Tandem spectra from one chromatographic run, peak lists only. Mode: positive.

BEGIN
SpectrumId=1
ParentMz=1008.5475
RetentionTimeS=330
m/z (Th)	Int.
86.059	11
229.099	17
257.180	9
273.111	25
386.206	71
387.209	21
388.146	100
389.150	14
473.237	18
501.236	58
502.236	16
515.250	9
572.277	24
573.288	10
648.308	14
686.326	57
687.325	18
688.328	8
762.354	8
785.395	57
786.392	17
787.394	8
828.437	13
828.932	15
829.432	10
870.972	8
884.977	9
898.483	40
899.483	25
909.416	20
920.509	9
934.513	18
935.014	11
935.520	8
959.603	8
1008.546	68
END

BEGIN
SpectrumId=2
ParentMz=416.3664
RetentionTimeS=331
m/z (Th)	Int.
71.046	1
85.066	3
95.051	2
119.053	2
130.972	3
171.039	2
211.124	2
228.962	1
246.965	1
283.249	29
284.253	10
297.266	100
298.267	25
299.268	2
300.276	1
416.369	7
END

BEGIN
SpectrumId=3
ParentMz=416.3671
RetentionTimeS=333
m/z (Th)	Int.
84.044	2
120.052	1
192.937	1
283.249	96
284.252	26
285.254	4
297.265	100
298.267	20
416.370	10
END

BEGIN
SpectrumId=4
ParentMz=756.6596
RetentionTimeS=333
m/z (Th)	Int.
86.060	47
87.063	7
172.047	7
185.141	16
201.102	5
213.139	6
214.098	5
229.102	13
262.104	6
273.110	17
301.105	8
360.186	16
369.182	18
375.197	6
384.677	10
386.206	56
387.210	16
388.145	47
389.149	9
441.220	11
473.237	13
501.233	31
502.232	7
515.258	12
572.276	75
573.281	22
648.305	6
649.321	7
669.296	17
670.307	6
683.383	6
686.324	100
687.328	32
688.336	10
697.288	9
754.903	6
END

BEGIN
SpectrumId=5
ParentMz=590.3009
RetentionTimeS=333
m/z (Th)	Int.
244.069	5
311.282	100
312.285	26
341.293	6
510.345	6
511.347	5
547.285	7
END

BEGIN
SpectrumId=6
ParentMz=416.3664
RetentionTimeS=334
m/z (Th)	Int.
85.062	2
111.084	2
119.056	3
136.903	2
283.249	93
284.252	29
297.265	100
298.268	20
299.269	4
416.363	8
END

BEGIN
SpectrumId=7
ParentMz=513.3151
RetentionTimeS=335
m/z (Th)	Int.
85.067	3
86.023	2
95.050	4
97.066	4
98.949	6
123.089	2
127.056	2
154.983	13
171.050	2
172.995	4
206.054	2
229.029	2
283.249	2
311.280	11
312.290	3
341.295	100
342.296	31
343.300	3
477.302	2
510.391	2
511.215	2
511.332	2
END

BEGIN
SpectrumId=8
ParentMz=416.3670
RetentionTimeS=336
m/z (Th)	Int.
119.055	3
167.000	2
195.077	2
283.249	100
284.253	15
297.265	32
298.267	5
416.367	4
END

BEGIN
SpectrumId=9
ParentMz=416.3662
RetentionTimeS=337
m/z (Th)	Int.
95.050	6
114.061	6
132.073	35
150.085	4
151.086	3
283.248	100
284.251	14
297.265	18
298.268	4
311.281	45
312.286	16
416.364	15
END

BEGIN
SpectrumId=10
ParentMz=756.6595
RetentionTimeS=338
m/z (Th)	Int.
86.060	32
129.072	9
136.046	8
143.089	8
185.139	12
212.081	8
213.145	8
263.125	8
273.109	16
301.101	12
360.178	13
369.178	17
371.219	9
384.182	9
386.207	65
388.145	38
389.150	12
390.144	9
393.193	9
437.187	10
441.224	9
458.235	8
473.233	10
501.233	36
502.244	8
515.254	12
572.276	43
573.274	16
648.310	9
649.310	8
669.297	11
686.323	100
687.331	42
688.333	9
697.297	8
754.430	8
END

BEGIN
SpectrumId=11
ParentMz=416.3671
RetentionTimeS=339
m/z (Th)	Int.
70.025	4
86.060	2
88.040	4
111.081	1
112.043	1
114.059	8
119.054	2
132.073	73
133.075	9
150.086	7
246.970	2
251.030	2
283.248	27
284.253	6
297.265	4
298.264	2
311.282	100
312.285	27
313.290	3
416.367	18
END

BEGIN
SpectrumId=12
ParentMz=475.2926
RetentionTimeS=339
m/z (Th)	Int.
119.055	1
147.090	2
161.104	1
174.988	1
251.031	100
252.034	14
253.037	3
269.042	3
307.097	93
308.099	17
309.102	2
325.112	1
363.162	64
364.166	14
365.169	2
419.228	4
420.229	2
END

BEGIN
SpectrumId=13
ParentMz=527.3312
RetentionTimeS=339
m/z (Th)	Int.
71.046	1
81.032	2
86.056	1
95.050	3
97.067	2
98.950	9
109.069	5
111.085	1
120.051	1
137.106	2
154.984	14
172.997	6
263.256	1
299.285	2
311.281	4
355.311	100
356.314	33
357.315	4
491.312	1
525.347	2
END

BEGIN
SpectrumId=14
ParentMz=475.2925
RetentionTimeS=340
m/z (Th)	Int.
147.090	2
174.992	2
251.030	100
252.035	17
253.037	2
269.043	2
307.097	80
308.099	16
325.107	2
363.163	57
364.165	14
365.169	1
381.173	1
419.229	2
420.228	1
END

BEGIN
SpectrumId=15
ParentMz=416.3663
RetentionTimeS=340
m/z (Th)	Int.
70.026	3
86.060	1
88.040	7
95.051	1
109.072	1
114.059	9
115.063	1
119.054	1
123.087	1
132.073	87
133.078	7
150.085	9
228.966	1
251.030	5
283.249	3
297.266	3
298.268	2
307.097	3
311.282	100
312.285	37
313.285	2
363.165	2
416.365	19
END

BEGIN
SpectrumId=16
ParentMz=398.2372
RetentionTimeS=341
m/z (Th)	Int.
111.047	4
197.108	5
283.248	17
398.236	100
END

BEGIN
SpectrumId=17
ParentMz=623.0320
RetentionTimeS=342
m/z (Th)	Int.
125.961	4
245.919	3
269.922	4
287.932	4
289.929	7
290.913	5
291.925	5
292.909	3
309.938	3
329.947	4
331.942	12
333.937	3
351.949	10
353.946	6
373.956	5
391.966	4
393.962	22
395.960	5
411.974	3
413.970	13
415.966	15
455.982	20
457.979	6
475.988	21
477.985	38
540.004	100
541.007	10
558.014	33
623.031	78
END

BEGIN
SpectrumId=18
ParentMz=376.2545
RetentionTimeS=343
m/z (Th)	Int.
86.025	25
91.019	4
117.039	19
119.055	85
120.058	6
129.040	6
131.055	14
132.060	4
133.069	3
143.056	3
145.073	100
146.077	18
148.983	3
157.074	4
159.091	45
160.094	6
171.093	4
185.111	8
223.028	5
249.147	3
376.257	10
END

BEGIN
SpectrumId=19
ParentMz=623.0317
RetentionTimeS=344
m/z (Th)	Int.
287.934	5
289.929	7
290.913	5
291.924	5
329.946	5
331.942	13
333.937	5
351.950	9
353.945	5
373.956	5
393.962	24
395.957	5
413.969	16
415.965	14
455.982	22
457.978	6
475.989	22
477.985	39
540.003	100
541.005	9
558.014	33
559.021	4
623.031	87
END

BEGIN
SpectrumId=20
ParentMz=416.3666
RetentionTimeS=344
m/z (Th)	Int.
88.040	7
95.051	4
114.060	11
119.056	3
132.073	81
133.077	7
150.086	7
251.029	3
311.282	100
312.286	30
313.290	5
416.365	21
END

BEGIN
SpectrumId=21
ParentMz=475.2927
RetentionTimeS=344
m/z (Th)	Int.
251.031	100
252.034	8
269.047	3
307.096	92
308.102	27
311.284	5
363.160	54
364.163	12
END

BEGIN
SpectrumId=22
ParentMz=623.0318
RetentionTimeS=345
m/z (Th)	Int.
125.962	4
289.930	7
290.913	4
291.925	4
329.947	5
331.942	13
333.937	4
351.950	9
353.946	6
373.954	5
393.963	26
413.969	14
415.965	13
455.982	22
457.977	5
475.990	21
477.985	39
478.980	5
540.004	100
541.007	9
558.014	34
623.031	85
END

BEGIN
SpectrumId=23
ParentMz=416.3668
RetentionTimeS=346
m/z (Th)	Int.
84.045	3
88.040	3
114.059	12
119.054	7
132.073	80
133.075	10
150.085	3
211.126	3
311.282	100
312.284	31
416.365	21
END

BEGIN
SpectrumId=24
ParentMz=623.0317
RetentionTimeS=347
m/z (Th)	Int.
269.921	5
287.932	5
289.931	8
290.913	5
291.924	4
311.936	4
329.947	4
331.942	14
333.939	4
349.954	4
351.950	9
353.945	6
373.955	4
391.966	3
393.962	23
395.959	4
413.970	16
415.966	14
455.982	22
457.979	7
475.989	23
477.985	40
478.982	4
540.003	100
541.007	10
558.015	33
623.031	80
END

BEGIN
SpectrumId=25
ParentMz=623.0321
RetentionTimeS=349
m/z (Th)	Int.
125.962	4
269.921	5
274.917	4
287.933	5
289.929	7
290.912	5
291.925	4
309.938	3
329.947	4
331.943	14
333.939	4
351.950	9
353.946	5
373.956	5
393.963	26
395.958	4
413.970	15
415.966	14
455.982	21
457.980	7
475.989	22
477.985	38
478.982	4
540.004	100
541.006	10
558.016	32
623.032	80
END

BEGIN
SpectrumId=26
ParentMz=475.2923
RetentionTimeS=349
m/z (Th)	Int.
147.091	6
223.048	2
251.030	100
252.033	18
253.034	3
269.040	3
270.050	3
299.045	3
307.096	95
308.100	23
363.162	71
364.165	18
365.170	4
419.226	3
END

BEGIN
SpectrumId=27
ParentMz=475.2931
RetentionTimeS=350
m/z (Th)	Int.
147.088	3
174.990	2
225.028	1
251.030	100
252.032	9
253.040	3
269.042	2
307.096	68
308.098	18
309.101	2
325.104	2
363.162	57
364.167	12
365.166	2
419.226	5
472.346	2
END

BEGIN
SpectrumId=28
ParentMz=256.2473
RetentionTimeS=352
m/z (Th)	Int.
88.040	15
95.050	2
102.058	11
116.076	3
130.092	2
144.111	3
158.129	2
172.147	2
173.154	2
186.163	2
256.247	100
END

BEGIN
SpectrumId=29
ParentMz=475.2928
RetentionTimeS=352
m/z (Th)	Int.
147.091	2
174.990	2
251.030	100
252.032	12
253.037	2
269.043	8
307.097	87
308.100	14
309.108	2
311.286	2
325.110	2
363.162	60
364.165	16
381.174	2
419.222	3
END

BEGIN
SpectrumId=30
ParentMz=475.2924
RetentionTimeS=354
m/z (Th)	Int.
251.029	99
252.031	16
270.047	2
307.097	100
308.099	15
325.115	3
363.162	64
364.167	13
365.168	4
381.174	3
382.172	2
419.232	3
473.317	2
END

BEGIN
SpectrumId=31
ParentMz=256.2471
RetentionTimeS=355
m/z (Th)	Int.
81.035	3
86.058	4
88.039	12
102.058	16
200.183	3
256.247	100
END

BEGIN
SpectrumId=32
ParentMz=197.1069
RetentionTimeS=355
m/z (Th)	Int.
70.026	33
72.043	11
91.019	5
98.026	48
99.028	5
100.042	10
124.082	23
126.048	6
141.112	15
149.081	7
153.039	13
154.047	100
169.109	28
180.078	11
197.107	46
END

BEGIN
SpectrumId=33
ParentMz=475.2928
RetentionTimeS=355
m/z (Th)	Int.
146.077	4
147.092	3
251.030	100
252.032	22
307.097	100
308.096	14
309.104	4
311.285	10
363.162	50
364.166	14
END

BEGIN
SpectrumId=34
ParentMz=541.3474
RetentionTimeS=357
m/z (Th)	Int.
71.045	2
81.032	2
85.064	2
95.051	3
98.950	10
99.087	1
109.068	5
123.084	2
133.056	1
154.984	16
172.998	5
247.041	2
256.243	2
277.274	2
284.272	1
311.289	2
313.298	1
331.210	2
369.327	100
370.331	26
371.333	3
497.280	2
505.328	2
END

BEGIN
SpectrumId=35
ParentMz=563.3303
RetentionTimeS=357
m/z (Th)	Int.
97.066	5
100.042	5
121.069	5
135.086	4
176.969	53
194.981	86
195.984	6
247.224	10
265.241	15
269.025	25
282.265	21
369.327	70
370.329	13
371.333	5
471.278	16
472.285	10
489.288	9
545.320	6
546.324	6
561.365	5
563.330	100
END

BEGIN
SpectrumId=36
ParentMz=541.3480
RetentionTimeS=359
m/z (Th)	Int.
83.049	1
85.064	3
95.051	4
97.067	2
98.950	8
109.070	1
154.984	16
172.997	6
247.039	2
313.302	1
369.327	100
370.331	34
371.334	4
372.338	1
505.327	1
END

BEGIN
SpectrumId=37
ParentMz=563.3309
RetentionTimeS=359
m/z (Th)	Int.
95.052	3
96.053	2
123.089	3
176.968	61
194.980	100
195.983	2
269.025	16
270.029	3
353.258	6
369.328	70
370.331	25
371.341	3
409.324	3
471.282	14
472.284	8
489.291	9
490.294	4
545.323	8
546.320	6
563.329	90
END

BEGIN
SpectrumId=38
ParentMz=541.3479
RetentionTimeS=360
m/z (Th)	Int.
71.047	1
81.033	2
85.064	1
95.052	2
97.066	1
98.951	8
109.070	2
123.086	1
154.984	15
172.996	8
247.042	2
295.287	2
313.298	2
369.327	100
370.330	32
371.333	5
END

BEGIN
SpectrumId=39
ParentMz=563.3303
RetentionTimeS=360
m/z (Th)	Int.
85.062	2
95.050	2
109.067	2
120.935	2
123.086	2
135.086	1
176.968	52
177.972	3
194.981	100
195.984	3
196.987	1
251.012	1
269.025	20
270.027	3
282.265	3
369.286	2
369.327	64
370.331	24
371.335	2
409.320	3
410.323	1
471.280	16
472.280	6
489.292	9
490.287	2
545.320	6
546.325	3
547.316	1
563.329	76
END

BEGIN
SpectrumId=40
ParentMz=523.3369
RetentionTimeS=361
m/z (Th)	Int.
81.033	9
85.067	6
89.026	6
95.051	18
97.066	9
98.950	27
109.068	8
154.984	100
155.987	6
369.328	95
370.332	29
469.249	6
END

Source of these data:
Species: Staphylococcus sp.
Acquired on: impact HD
Study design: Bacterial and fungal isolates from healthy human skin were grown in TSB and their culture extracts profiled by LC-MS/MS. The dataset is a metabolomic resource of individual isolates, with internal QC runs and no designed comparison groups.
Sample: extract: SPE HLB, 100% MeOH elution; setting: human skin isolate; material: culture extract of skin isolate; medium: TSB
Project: Human Skin Microbiome Isolates
